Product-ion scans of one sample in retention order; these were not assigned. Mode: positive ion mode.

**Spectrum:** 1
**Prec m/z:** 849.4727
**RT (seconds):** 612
m/e	height
550.486	1.000
551.493	0.991
576.499	0.942
575.493	0.792
577.507	0.765
552.497	0.730
549.480	0.671
578.513	0.578
603.522	0.497
604.526	0.447
574.489	0.370
548.473	0.367
832.733	0.338
602.519	0.199

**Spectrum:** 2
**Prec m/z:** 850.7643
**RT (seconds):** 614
m/e	height
850.760	1.000
577.508	0.111
576.490	0.110
551.485	0.080
575.494	0.078
552.498	0.078
550.482	0.060
578.508	0.050
553.497	0.046
833.727	0.041
579.517	0.040
815.652	0.039
604.522	0.029
574.489	0.027

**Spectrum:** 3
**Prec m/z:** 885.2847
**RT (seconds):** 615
m/e	height
885.282	1.000
580.826	0.376
612.886	0.220
581.834	0.193
877.732	0.155
613.884	0.104
868.734	0.095
563.499	0.088
564.498	0.069
586.491	0.033
579.814	0.033
600.512	0.031
625.515	0.028
867.745	0.028

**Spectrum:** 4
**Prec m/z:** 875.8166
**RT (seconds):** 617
m/e	height
577.507	1.000
578.513	1.000
858.748	0.942
576.500	0.887
602.511	0.866
601.508	0.853
575.493	0.530
600.505	0.386
579.521	0.305
580.526	0.251
574.486	0.250
603.522	0.164
604.528	0.151
840.738	0.108

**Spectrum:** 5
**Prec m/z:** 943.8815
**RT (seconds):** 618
m/e	height
88.114	1.000
89.116	0.087
100.112	0.053

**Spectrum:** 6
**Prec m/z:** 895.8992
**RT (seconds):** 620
m/e	height
88.113	1.000
89.115	0.243
608.846	0.219
592.819	0.207
860.711	0.197
827.715	0.175
827.679	0.161
829.718	0.117
830.667	0.108
594.824	0.103
593.826	0.103
116.146	0.095
609.862	0.092
551.497	0.091

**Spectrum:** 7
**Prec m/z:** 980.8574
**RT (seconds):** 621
m/e	height
980.852	1.000
963.724	0.152
100.112	0.050
655.499	0.022
291.227	0.015
977.755	0.015
977.598	0.011
640.500	0.011
602.510	0.010
637.439	0.009
638.492	0.008
281.044	0.008
822.771	0.008

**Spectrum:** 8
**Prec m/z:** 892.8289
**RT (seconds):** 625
m/e	height
892.823	1.000
88.114	0.131
635.492	0.038
857.726	0.026
323.096	0.024
827.648	0.023
857.690	0.021
621.516	0.015
827.680	0.015
575.368	0.013
889.906	0.013
875.744	0.013
649.517	0.013
621.452	0.011

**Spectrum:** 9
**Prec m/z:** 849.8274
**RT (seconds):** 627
m/e	height
576.504	1.000
575.501	0.505
552.505	0.504
550.489	0.347
551.501	0.282
578.519	0.263
549.485	0.198
577.517	0.129
604.535	0.126
548.473	0.070
832.739	0.049
603.531	0.049

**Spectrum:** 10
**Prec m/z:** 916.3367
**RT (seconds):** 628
m/e	height
916.334	1.000
611.875	0.751
612.882	0.689
613.888	0.327
610.870	0.095
614.891	0.039

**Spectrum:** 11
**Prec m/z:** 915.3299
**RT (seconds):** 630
m/e	height
915.330	1.000
611.877	0.367
610.870	0.347
612.882	0.227
613.887	0.087
609.867	0.036

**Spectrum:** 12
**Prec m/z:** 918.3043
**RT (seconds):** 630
m/e	height
613.890	1.000
612.883	0.133
614.895	0.133

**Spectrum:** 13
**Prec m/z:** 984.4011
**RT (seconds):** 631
m/e	height
984.394	1.000
102.129	0.646
88.113	0.132
601.521	0.093
100.111	0.075
603.557	0.062

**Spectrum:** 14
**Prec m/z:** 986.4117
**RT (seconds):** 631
m/e	height
986.412	1.000
88.112	0.121
102.129	0.118
103.132	0.034
89.116	0.006

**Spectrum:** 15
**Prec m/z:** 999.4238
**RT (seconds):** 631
m/e	height
999.421	1.000
841.716	0.250
939.748	0.192
116.148	0.142
917.769	0.107
102.128	0.093
603.542	0.087
89.117	0.048
931.767	0.048
88.109	0.029
893.765	0.023
613.888	0.019

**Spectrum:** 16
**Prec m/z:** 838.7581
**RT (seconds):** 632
m/e	height
838.769	1.000
565.508	0.177
564.504	0.103
539.492	0.065
538.491	0.062
578.520	0.050
579.519	0.050
537.481	0.044
551.496	0.037
593.545	0.037
552.504	0.034
563.499	0.032
523.473	0.032
553.505	0.031

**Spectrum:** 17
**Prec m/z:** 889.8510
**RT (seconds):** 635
m/e	height
590.520	1.000
592.536	0.692
602.519	0.647
589.516	0.518
591.531	0.388
604.535	0.364
601.514	0.294
872.776	0.222
616.535	0.197
576.504	0.188
603.532	0.154
588.500	0.117
575.498	0.103
615.531	0.087

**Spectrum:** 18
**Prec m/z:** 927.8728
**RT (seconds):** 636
m/e	height
910.788	1.000
654.551	0.785
628.534	0.725
578.519	0.634
606.551	0.445
626.521	0.418
577.517	0.361
627.531	0.357
653.547	0.315
605.548	0.225
625.514	0.220
580.533	0.214
604.534	0.212
579.531	0.116

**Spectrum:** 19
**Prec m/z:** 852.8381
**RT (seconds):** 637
m/e	height
579.523	1.000
578.520	0.862
553.508	0.581
552.504	0.557
551.499	0.273
577.517	0.259
550.487	0.095
607.555	0.060
581.537	0.050
606.548	0.044

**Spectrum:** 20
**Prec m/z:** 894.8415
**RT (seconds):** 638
m/e	height
894.833	1.000
623.499	0.548
88.114	0.314
637.529	0.220
578.536	0.122
611.535	0.094
859.710	0.092
611.514	0.063
877.785	0.056
859.682	0.056
829.670	0.036
829.694	0.036
623.531	0.032
254.289	0.030

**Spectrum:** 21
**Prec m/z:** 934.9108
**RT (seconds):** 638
m/e	height
102.128	1.000
587.538	0.298
917.795	0.280
637.552	0.209
651.524	0.120
649.481	0.085
917.830	0.082
561.536	0.077
561.513	0.074
88.113	0.071
675.542	0.066
635.536	0.064
74.098	0.060
650.505	0.052

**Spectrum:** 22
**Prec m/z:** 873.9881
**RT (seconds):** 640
m/e	height
603.523	1.000
575.498	0.914
576.512	0.662
600.510	0.644
856.763	0.461
599.521	0.450
856.727	0.384
574.472	0.378
576.541	0.306
602.503	0.258
588.533	0.191
587.540	0.191
577.508	0.189
601.522	0.161

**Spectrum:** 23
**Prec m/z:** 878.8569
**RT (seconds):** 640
m/e	height
579.523	1.000
578.519	0.872
605.538	0.798
604.535	0.672
577.512	0.577
576.504	0.299
581.538	0.265
580.535	0.253
603.532	0.204
575.499	0.094
861.777	0.088
607.552	0.050

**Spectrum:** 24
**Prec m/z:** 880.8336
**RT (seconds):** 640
m/e	height
580.526	1.000
579.520	0.909
581.531	0.743
606.545	0.600
578.515	0.532
607.549	0.523
605.539	0.434
577.511	0.258
604.536	0.205
582.542	0.186
583.548	0.117
576.508	0.074
863.796	0.046

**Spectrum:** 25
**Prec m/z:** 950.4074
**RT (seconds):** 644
m/e	height
950.399	1.000
645.946	0.466
613.888	0.218
646.946	0.047
644.943	0.041
612.880	0.019

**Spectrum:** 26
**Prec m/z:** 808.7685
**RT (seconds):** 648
m/e	height
535.504	1.000
808.766	0.945
537.524	0.668
563.538	0.585
509.494	0.225
549.481	0.223
791.732	0.214
748.547	0.213
551.505	0.163
748.586	0.102
523.471	0.096
565.555	0.079
791.771	0.076
591.575	0.073

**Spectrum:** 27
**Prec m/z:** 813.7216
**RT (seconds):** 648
m/e	height
813.730	1.000
628.551	0.062

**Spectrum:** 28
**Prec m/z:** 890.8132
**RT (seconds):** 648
m/e	height
890.808	1.000
591.529	0.278
577.513	0.160
617.546	0.141
603.528	0.122
589.511	0.099
593.547	0.061
605.549	0.040
575.501	0.023
884.771	0.020
873.787	0.018

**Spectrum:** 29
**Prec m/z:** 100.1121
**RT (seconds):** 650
m/e	height
55.057	1.000
100.114	0.848
83.087	0.829
58.067	0.137
53.043	0.050

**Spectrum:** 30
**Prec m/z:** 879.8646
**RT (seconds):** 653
m/e	height
578.521	1.000
580.537	0.934
606.553	0.878
577.518	0.557
579.534	0.523
605.549	0.413

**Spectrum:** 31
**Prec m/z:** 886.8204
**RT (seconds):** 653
m/e	height
886.814	1.000
537.523	0.380
869.790	0.291
613.554	0.250
589.550	0.199
587.539	0.120
627.534	0.107
629.543	0.104
591.570	0.104
563.540	0.072
628.542	0.064
601.512	0.062
599.506	0.052
603.537	0.033

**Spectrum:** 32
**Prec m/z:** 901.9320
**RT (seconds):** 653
m/e	height
602.529	1.000
604.533	0.802
601.524	0.407
601.503	0.338
603.545	0.296
884.802	0.272
884.764	0.201
627.540	0.145
603.510	0.127
537.513	0.101
630.547	0.097
629.542	0.085
613.559	0.072
588.529	0.070

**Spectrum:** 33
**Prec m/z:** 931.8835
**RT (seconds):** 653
m/e	height
632.568	1.000
604.537	0.532
631.562	0.516
634.583	0.345
630.552	0.323
603.533	0.312
602.519	0.213
914.824	0.174
633.579	0.163
629.548	0.147
606.550	0.130
601.517	0.118
658.584	0.089
605.546	0.066

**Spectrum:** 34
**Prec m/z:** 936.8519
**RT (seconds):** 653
m/e	height
88.114	1.000
651.531	0.612
679.563	0.570
591.569	0.570
653.545	0.490
919.809	0.163
637.551	0.126
933.849	0.094
589.553	0.062
649.520	0.059
654.547	0.041

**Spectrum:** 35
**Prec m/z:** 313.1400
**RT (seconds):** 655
m/e	height
149.023	1.000
91.055	0.691
205.087	0.279
313.141	0.254
235.994	0.067
121.021	0.062
65.039	0.055
269.037	0.048

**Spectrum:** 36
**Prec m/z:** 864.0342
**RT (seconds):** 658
m/e	height
590.557	1.000
564.542	0.771
589.553	0.476
563.538	0.408
846.796	0.257
578.521	0.228
577.517	0.126
604.535	0.051

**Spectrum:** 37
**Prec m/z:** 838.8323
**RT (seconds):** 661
m/e	height
565.544	1.000
564.544	0.831
538.524	0.375
539.529	0.318
821.784	0.288
563.539	0.213
579.528	0.141
537.525	0.135
567.560	0.082
566.559	0.079
592.573	0.060
593.573	0.060
552.506	0.049
551.495	0.043

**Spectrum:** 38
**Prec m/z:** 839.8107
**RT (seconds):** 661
m/e	height
839.811	1.000
565.544	0.644
566.548	0.635
564.544	0.286
539.522	0.198
540.538	0.137
822.796	0.131
579.530	0.129
567.573	0.108
822.770	0.103
538.528	0.102
552.506	0.090
537.522	0.085
594.591	0.063

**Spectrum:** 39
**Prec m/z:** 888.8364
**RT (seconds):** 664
m/e	height
888.829	1.000
591.569	0.568
589.552	0.565
871.812	0.198
615.570	0.172
601.517	0.146
565.553	0.084
587.537	0.069
603.531	0.065
593.584	0.035
537.523	0.030
563.536	0.027

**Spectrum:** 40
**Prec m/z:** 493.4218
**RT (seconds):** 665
m/e	height
102.128	1.000
103.131	0.279
476.289	0.110
364.177	0.078
476.311	0.062
420.240	0.055
60.085	0.050
308.113	0.044

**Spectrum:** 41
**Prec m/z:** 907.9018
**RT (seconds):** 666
m/e	height
606.552	1.000
608.566	0.536
605.546	0.475
607.560	0.299
634.580	0.170
578.520	0.144
577.517	0.083
633.584	0.071

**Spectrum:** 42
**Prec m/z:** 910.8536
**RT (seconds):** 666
m/e	height
910.855	1.000
608.562	0.227
580.525	0.200
609.562	0.159
605.539	0.091
636.602	0.088
606.558	0.058
607.571	0.054
581.524	0.054
606.531	0.049
579.559	0.045
634.596	0.037
610.590	0.037
608.536	0.033

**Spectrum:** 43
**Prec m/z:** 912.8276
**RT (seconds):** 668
m/e	height
912.819	1.000
627.532	0.714
655.564	0.167
341.305	0.055
599.501	0.030

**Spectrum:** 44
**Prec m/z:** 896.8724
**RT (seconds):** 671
m/e	height
609.568	1.000
608.566	0.798
581.538	0.440
580.536	0.402
607.562	0.222
579.531	0.125
594.553	0.073
595.553	0.060
622.578	0.042
623.588	0.041

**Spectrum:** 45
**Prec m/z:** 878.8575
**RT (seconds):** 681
m/e	height
605.581	1.000
579.568	0.699
591.565	0.333
577.548	0.266
861.817	0.175
565.552	0.172
563.534	0.101
577.509	0.071
619.605	0.060
593.568	0.057

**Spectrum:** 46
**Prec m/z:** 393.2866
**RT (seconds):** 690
m/e	height
149.023	1.000
150.027	0.825
151.028	0.507
281.163	0.148
168.036	0.096
169.039	0.089
122.035	0.078
167.036	0.072
280.191	0.071
263.152	0.061
310.158	0.056
292.140	0.055
71.087	0.049
332.952	0.049

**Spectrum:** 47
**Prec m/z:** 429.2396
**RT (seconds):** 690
m/e	height
429.236	1.000
346.993	0.292
368.974	0.067
88.124	0.025

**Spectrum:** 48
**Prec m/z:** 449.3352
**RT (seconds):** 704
m/e	height
449.341	1.000
59.063	0.438

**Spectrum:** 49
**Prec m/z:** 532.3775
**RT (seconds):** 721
m/e	height
515.412	1.000
532.382	0.661
329.214	0.333
143.016	0.292
515.356	0.188
403.235	0.079
115.022	0.050

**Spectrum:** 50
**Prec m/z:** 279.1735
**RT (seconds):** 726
m/e	height
98.976	1.000
159.032	0.644
149.023	0.413
158.996	0.399
201.046	0.193
219.053	0.175
219.089	0.160

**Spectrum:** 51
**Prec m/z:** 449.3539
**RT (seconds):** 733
m/e	height
59.063	1.000

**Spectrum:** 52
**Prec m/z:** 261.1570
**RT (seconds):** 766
m/e	height
98.976	1.000
99.980	0.297
140.001	0.253
242.971	0.218
159.032	0.212
160.037	0.199
141.005	0.169
201.063	0.161
159.997	0.146
140.963	0.130
141.040	0.130
158.995	0.124
201.021	0.087
200.062	0.062

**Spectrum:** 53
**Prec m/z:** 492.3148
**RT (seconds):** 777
m/e	height
102.129	1.000
475.297	0.101
363.171	0.079
419.233	0.052

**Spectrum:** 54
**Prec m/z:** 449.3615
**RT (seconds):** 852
m/e	height
59.063	1.000

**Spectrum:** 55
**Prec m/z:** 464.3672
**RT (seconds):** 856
m/e	height
464.371	1.000
74.098	0.719
447.120	0.476
343.017	0.300
431.079	0.150
88.113	0.086
341.017	0.068
429.090	0.062
431.097	0.055
447.347	0.052
147.066	0.051
223.060	0.037
149.020	0.032
326.985	0.032

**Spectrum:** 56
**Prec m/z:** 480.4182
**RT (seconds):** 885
m/e	height
88.113	1.000
89.116	0.419
463.380	0.044

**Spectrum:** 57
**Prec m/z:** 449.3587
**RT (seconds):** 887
m/e	height
59.063	1.000

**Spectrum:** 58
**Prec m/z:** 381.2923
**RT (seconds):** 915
m/e	height
381.296	1.000
260.955	0.161
280.102	0.050
102.129	0.048
260.976	0.046
261.016	0.046
364.220	0.042
321.023	0.038
88.112	0.035
240.979	0.033
320.945	0.032
298.953	0.030
200.971	0.029
364.288	0.027

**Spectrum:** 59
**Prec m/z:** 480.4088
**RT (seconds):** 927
m/e	height
88.113	1.000
89.116	0.390

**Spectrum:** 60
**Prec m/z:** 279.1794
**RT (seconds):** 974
m/e	height
98.976	1.000
159.032	0.686
149.023	0.301
158.995	0.219
219.054	0.178
219.089	0.154
201.046	0.133

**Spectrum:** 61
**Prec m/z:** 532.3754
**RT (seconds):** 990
m/e	height
515.411	1.000
532.383	0.608
329.214	0.327
143.016	0.251
515.357	0.171
403.236	0.074
115.021	0.047

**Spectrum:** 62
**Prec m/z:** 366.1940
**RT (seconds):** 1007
m/e	height
279.093	1.000
88.114	0.494
366.198	0.253
201.046	0.105
223.108	0.059
314.927	0.050
245.968	0.049

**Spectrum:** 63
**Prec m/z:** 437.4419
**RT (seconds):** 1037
m/e	height
88.113	1.000
437.444	0.649
256.965	0.558
377.207	0.312
350.336	0.265
377.137	0.239
392.282	0.228
316.978	0.200
149.022	0.170
377.249	0.156
384.330	0.126
419.390	0.110
402.277	0.107
317.016	0.100

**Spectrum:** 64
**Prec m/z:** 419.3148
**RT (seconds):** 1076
m/e	height
149.023	1.000
298.964	0.793
419.309	0.578
216.947	0.260
358.964	0.258
338.971	0.250
256.935	0.240
71.089	0.226
293.176	0.186
256.959	0.180
298.915	0.176
238.919	0.168
358.944	0.167
254.954	0.141

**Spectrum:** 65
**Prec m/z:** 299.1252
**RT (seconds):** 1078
m/e	height
187.000	1.000
130.938	0.934
299.125	0.449
243.065	0.430
96.952	0.205
216.948	0.129
238.917	0.080
98.977	0.064
136.922	0.061
153.014	0.056
218.912	0.040
194.928	0.040

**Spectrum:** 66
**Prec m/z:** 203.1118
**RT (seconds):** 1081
m/e	height
82.999	1.000
143.054	0.945
101.008	0.659
203.113	0.348
101.951	0.152
111.006	0.139
143.018	0.112
161.061	0.091
102.091	0.059
143.084	0.049
142.977	0.047
60.045	0.047
119.015	0.043

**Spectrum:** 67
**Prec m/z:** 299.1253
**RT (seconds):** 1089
m/e	height
187.000	1.000
130.938	0.924
299.126	0.574
243.062	0.366
96.951	0.138
216.946	0.130
280.929	0.089
180.976	0.082
172.979	0.064
57.073	0.062
282.141	0.061
153.018	0.058
243.099	0.048
240.960	0.047

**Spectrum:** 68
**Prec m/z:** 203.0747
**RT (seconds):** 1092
m/e	height
82.999	1.000
143.055	0.859
101.009	0.666
101.950	0.096
102.093	0.079
143.014	0.060
143.020	0.054
161.064	0.047

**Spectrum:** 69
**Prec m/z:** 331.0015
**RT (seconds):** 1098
m/e	height
98.984	1.000
330.997	0.719
252.994	0.450
176.986	0.408
314.154	0.261
174.991	0.253
149.025	0.252
150.026	0.220
92.060	0.198
314.137	0.193
91.056	0.169
205.082	0.156
186.887	0.145
270.851	0.078

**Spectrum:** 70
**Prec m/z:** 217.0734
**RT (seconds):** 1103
m/e	height
98.976	1.000
157.017	0.370
114.918	0.082
54.988	0.082
217.075	0.072
173.081	0.065
155.065	0.050
83.049	0.049
156.931	0.046
158.949	0.043
71.953	0.042

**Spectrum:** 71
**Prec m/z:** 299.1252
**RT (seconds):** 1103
m/e	height
186.999	1.000
130.938	0.799
299.124	0.517
243.063	0.323
216.950	0.121
96.952	0.111
153.016	0.075
98.977	0.065
180.978	0.059
238.916	0.051

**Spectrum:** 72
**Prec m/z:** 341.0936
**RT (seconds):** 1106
m/e	height
341.097	1.000
152.059	0.145
280.925	0.125
132.928	0.124
236.938	0.088
296.905	0.087
220.943	0.085
251.052	0.073
174.974	0.072
280.949	0.067
296.858	0.064
214.923	0.061
280.911	0.060
160.992	0.051

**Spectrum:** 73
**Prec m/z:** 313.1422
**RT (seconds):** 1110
m/e	height
149.023	1.000
91.056	0.755
313.141	0.531
205.084	0.267
121.028	0.076
271.160	0.054

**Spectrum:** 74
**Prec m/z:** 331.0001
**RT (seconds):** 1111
m/e	height
98.984	1.000
331.001	0.991
252.993	0.516
314.145	0.399
149.020	0.310
176.989	0.268
254.997	0.242
174.993	0.173
271.000	0.172
150.025	0.157
270.963	0.155
91.053	0.130
286.980	0.124
210.891	0.122

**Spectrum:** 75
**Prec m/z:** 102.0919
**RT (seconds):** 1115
m/e	height
60.048	1.000
102.093	0.748
60.084	0.092

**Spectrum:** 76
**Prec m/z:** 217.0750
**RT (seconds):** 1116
m/e	height
98.976	1.000
157.018	0.432
54.987	0.115
158.943	0.104
155.065	0.071
55.057	0.063
199.111	0.054
114.918	0.047
144.981	0.046
114.922	0.044
71.955	0.040

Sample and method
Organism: Homo sapiens
Sample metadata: material: plasma
Title: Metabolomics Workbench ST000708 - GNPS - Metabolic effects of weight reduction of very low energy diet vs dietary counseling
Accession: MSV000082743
